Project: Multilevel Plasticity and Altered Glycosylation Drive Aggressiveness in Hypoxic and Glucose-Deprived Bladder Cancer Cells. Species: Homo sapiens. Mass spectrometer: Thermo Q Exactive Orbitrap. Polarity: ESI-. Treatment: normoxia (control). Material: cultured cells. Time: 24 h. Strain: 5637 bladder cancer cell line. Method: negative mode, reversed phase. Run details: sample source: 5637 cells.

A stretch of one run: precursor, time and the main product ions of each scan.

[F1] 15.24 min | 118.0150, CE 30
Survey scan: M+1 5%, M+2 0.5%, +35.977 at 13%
vs (>70%) | 66.0086
s (30-70%) | 118.0150
m (10-30%) | 100.9249

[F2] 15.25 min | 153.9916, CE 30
vs (>70%) | 127.0254
s (30-70%) | 85.0033, 87.9993, 153.9916
w (<10%) | 96.9592, 102.0301, 103.9943

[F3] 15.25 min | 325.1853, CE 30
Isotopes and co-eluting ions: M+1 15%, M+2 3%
vs (>70%) | 325.1861
s (30-70%) | 183.0121
w (<10%) | 141.1016, 165.1003, 165.1506, 192.1052, 223.1554

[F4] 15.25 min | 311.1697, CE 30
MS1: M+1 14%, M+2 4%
vs (>70%) | 311.1701
m (10-30%) | 165.1458, 183.0128
w (<10%) | 56.0101, 95.0315, 138.9009, 167.0178, 195.1497, 217.1083, 221.7460, 259.9301

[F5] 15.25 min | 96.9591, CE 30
vs (>70%) | 96.9591
w (<10%) | 65.0962, 79.9563

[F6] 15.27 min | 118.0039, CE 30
vs (>70%) | 66.0086
m (10-30%) | 118.0040
w (<10%) | 100.9249

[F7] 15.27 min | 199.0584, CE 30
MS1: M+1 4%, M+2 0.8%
vs (>70%) | 61.9872

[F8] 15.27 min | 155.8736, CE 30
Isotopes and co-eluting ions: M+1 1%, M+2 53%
vs (>70%) | 57.9745, 155.8739
s (30-70%) | 80.9641, 85.0032
m (10-30%) | 77.0055, 93.0005, 113.9253
w (<10%) | 79.9563, 96.9593, 108.9897

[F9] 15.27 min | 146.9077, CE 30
vs (>70%) | 61.9871
w (<10%) | 57.9744

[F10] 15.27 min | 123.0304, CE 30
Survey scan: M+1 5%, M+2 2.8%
vs (>70%) | 96.0194
m (10-30%) | 65.9972
w (<10%) | 79.9561, 94.9797

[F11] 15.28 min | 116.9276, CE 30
vs (>70%) | 116.9277
m (10-30%) | 66.0086, 99.9248
w (<10%) | 90.0089, 100.9250

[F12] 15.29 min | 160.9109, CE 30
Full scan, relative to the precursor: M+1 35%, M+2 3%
vs (>70%) | 115.9199, 160.9111
s (30-70%) | 118.0151
m (10-30%) | 66.0086, 116.9198, 116.9276, 117.9181, 123.9015, 125.8988
w (<10%) | 90.0086, 134.0359, 134.0466

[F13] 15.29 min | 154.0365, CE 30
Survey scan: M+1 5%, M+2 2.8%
vs (>70%) | 85.0033, 127.0254
s (30-70%) | 87.9994
m (10-30%) | 66.0085, 154.0370
w (<10%) | 96.9592, 102.0298

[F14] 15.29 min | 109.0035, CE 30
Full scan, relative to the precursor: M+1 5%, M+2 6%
vs (>70%) | 66.0085, 81.9918, 99.9248
s (30-70%) | 65.0135, 72.9372

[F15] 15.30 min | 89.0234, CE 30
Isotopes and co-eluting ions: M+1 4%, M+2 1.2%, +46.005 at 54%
vs (>70%) | 89.0234
w (<10%) | 52.0160, 60.7819, 75.8234, 83.5600

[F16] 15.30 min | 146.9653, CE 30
vs (>70%) | 61.9872

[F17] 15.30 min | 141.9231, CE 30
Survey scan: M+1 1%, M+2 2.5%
vs (>70%) | 99.9248
m (10-30%) | 109.9331
w (<10%) | 100.9249, 141.9232

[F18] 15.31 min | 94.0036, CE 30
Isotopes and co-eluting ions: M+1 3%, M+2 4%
vs (>70%) | 94.0036
s (30-70%) | 79.9562
m (10-30%) | 65.9971, 66.0088, 76.9687, 86.9100

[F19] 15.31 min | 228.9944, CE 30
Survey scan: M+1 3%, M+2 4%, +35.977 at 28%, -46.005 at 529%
vs (>70%) | 112.9848
s (30-70%) | 61.9871, 165.1592
m (10-30%) | 53.9975, 68.9945, 71.8826, 170.8902, 191.0721

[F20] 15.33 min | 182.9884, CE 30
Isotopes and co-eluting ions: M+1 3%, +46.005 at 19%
vs (>70%) | 112.9847
s (30-70%) | 68.9946

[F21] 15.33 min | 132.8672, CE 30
vs (>70%) | 132.8670
s (30-70%) | 68.9946, 115.9197
w (<10%) | 65.9973, 90.0086, 106.0031, 112.9846, 115.0026

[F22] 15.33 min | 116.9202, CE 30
vs (>70%) | 99.9248
m (10-30%) | 66.0086, 100.9249
w (<10%) | 90.0086

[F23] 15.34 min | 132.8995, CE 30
vs (>70%) | 132.8994
s (30-70%) | 68.9946, 115.9198
m (10-30%) | 112.9847
w (<10%) | 61.9872, 68.0563, 90.0086, 106.0037, 106.0399, 116.9196, 127.0566

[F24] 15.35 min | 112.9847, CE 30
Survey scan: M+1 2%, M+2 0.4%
vs (>70%) | 68.9946

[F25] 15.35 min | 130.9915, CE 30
vs (>70%) | 61.9872

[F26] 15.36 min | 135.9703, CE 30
vs (>70%) | 109.9411
m (10-30%) | 135.9704
w (<10%) | 65.0133, 66.0085, 80.9641, 93.0195, 109.0511

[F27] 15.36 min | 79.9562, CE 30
vs (>70%) | 79.9562

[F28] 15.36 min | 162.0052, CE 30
vs (>70%) | 115.9199
s (30-70%) | 66.0086, 118.0151
m (10-30%) | 61.9871
w (<10%) | 116.9200, 118.9916, 125.8990

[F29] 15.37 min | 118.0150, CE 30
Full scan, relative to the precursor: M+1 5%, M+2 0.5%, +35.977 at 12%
vs (>70%) | 66.0086, 118.0150
w (<10%) | 100.9250

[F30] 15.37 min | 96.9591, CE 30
vs (>70%) | 96.9591
w (<10%) | 68.0669, 79.9562, 86.9289

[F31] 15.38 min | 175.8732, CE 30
vs (>70%) | 95.9157

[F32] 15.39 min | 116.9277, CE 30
vs (>70%) | 116.9277
m (10-30%) | 66.0086, 99.9248
w (<10%) | 90.0086, 100.9248

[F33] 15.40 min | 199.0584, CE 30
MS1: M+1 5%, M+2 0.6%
vs (>70%) | 61.9871

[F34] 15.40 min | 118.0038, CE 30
vs (>70%) | 66.0086
m (10-30%) | 118.0041
w (<10%) | 100.9249

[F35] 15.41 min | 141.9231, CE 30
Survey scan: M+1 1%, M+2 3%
vs (>70%) | 99.9248
m (10-30%) | 109.9331
w (<10%) | 100.9250, 141.9232

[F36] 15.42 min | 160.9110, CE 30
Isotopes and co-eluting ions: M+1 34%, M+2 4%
vs (>70%) | 160.9109
s (30-70%) | 115.9198
m (10-30%) | 66.0086, 116.9198, 116.9276, 117.9181, 118.0150, 125.8991
w (<10%) | 90.0086, 123.9012, 134.0464

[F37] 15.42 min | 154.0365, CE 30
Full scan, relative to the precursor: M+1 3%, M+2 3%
vs (>70%) | 127.0253
s (30-70%) | 85.0032, 87.9993
w (<10%) | 66.0085, 96.9593, 154.0364

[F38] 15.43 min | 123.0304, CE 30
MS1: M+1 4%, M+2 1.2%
vs (>70%) | 96.0193
m (10-30%) | 65.9973, 79.9560
w (<10%) | 60.0605, 80.1158, 94.9798

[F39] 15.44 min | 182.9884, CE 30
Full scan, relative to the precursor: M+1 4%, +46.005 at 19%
vs (>70%) | 112.9847
s (30-70%) | 68.9946

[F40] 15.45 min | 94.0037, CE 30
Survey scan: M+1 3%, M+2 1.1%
vs (>70%) | 94.0035
m (10-30%) | 65.9971, 66.0086, 79.9562

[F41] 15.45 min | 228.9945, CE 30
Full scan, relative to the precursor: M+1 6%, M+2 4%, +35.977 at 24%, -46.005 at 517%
vs (>70%) | 112.9848
s (30-70%) | 68.9946, 165.1586
m (10-30%) | 171.8214, 207.8719

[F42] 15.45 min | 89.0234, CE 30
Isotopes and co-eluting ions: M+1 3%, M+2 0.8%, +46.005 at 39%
vs (>70%) | 89.0234
w (<10%) | 52.5482, 66.0120, 71.8382

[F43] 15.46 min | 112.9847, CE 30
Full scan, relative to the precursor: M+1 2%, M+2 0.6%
vs (>70%) | 68.9946

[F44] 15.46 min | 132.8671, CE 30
vs (>70%) | 132.8671
s (30-70%) | 68.9946, 115.9200
m (10-30%) | 112.9847
w (<10%) | 77.0133, 78.0088, 90.0087, 106.0035, 106.0398

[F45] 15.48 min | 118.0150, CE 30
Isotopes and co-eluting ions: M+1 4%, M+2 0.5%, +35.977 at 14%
vs (>70%) | 66.0086, 118.0151
w (<10%) | 100.9251

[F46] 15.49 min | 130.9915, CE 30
vs (>70%) | 61.9871
s (30-70%) | 102.9878

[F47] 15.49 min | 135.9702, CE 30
vs (>70%) | 109.9411
m (10-30%) | 92.9190, 135.9704
w (<10%) | 91.9221, 109.0510

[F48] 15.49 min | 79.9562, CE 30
vs (>70%) | 79.9562

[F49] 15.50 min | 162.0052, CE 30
vs (>70%) | 118.0150
s (30-70%) | 61.9871, 66.0086
w (<10%) | 88.9901

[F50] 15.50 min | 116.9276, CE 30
vs (>70%) | 66.0086
m (10-30%) | 90.0088
w (<10%) | 104.9855

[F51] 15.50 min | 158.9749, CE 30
vs (>70%) | 130.9828
s (30-70%) | 86.9927, 102.9877, 114.9878
m (10-30%) | 70.9977
w (<10%) | 131.9839

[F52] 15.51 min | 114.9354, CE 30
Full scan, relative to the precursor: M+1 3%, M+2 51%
vs (>70%) | 114.9355
m (10-30%) | 70.9977, 71.0490, 86.9928, 102.9877
w (<10%) | 59.0124, 89.0043, 97.0285, 108.0530

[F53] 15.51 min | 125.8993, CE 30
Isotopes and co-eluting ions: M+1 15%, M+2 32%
vs (>70%) | 125.8990
w (<10%) | 59.9702

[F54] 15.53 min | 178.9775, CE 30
vs (>70%) | 90.9971, 134.9873
m (10-30%) | 57.9745, 114.9355, 150.9536, 178.9776
w (<10%) | 122.9583

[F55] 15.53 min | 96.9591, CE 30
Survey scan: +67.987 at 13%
vs (>70%) | 96.9591
w (<10%) | 78.9578, 79.9562

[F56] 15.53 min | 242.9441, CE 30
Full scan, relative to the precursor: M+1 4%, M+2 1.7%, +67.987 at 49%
vs (>70%) | 146.9606, 174.9559
m (10-30%) | 118.9655

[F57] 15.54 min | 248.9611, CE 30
vs (>70%) | 112.9847
s (30-70%) | 180.9121
m (10-30%) | 152.9171
w (<10%) | 148.9062

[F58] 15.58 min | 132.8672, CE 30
vs (>70%) | 132.8671
w (<10%) | 68.9947, 94.9070, 103.9884, 104.9851

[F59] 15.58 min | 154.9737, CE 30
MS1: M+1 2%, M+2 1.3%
vs (>70%) | 110.9835
s (30-70%) | 66.9934
w (<10%) | 154.9738

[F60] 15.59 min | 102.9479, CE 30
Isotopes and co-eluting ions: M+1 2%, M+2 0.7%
vs (>70%) | 87.9243
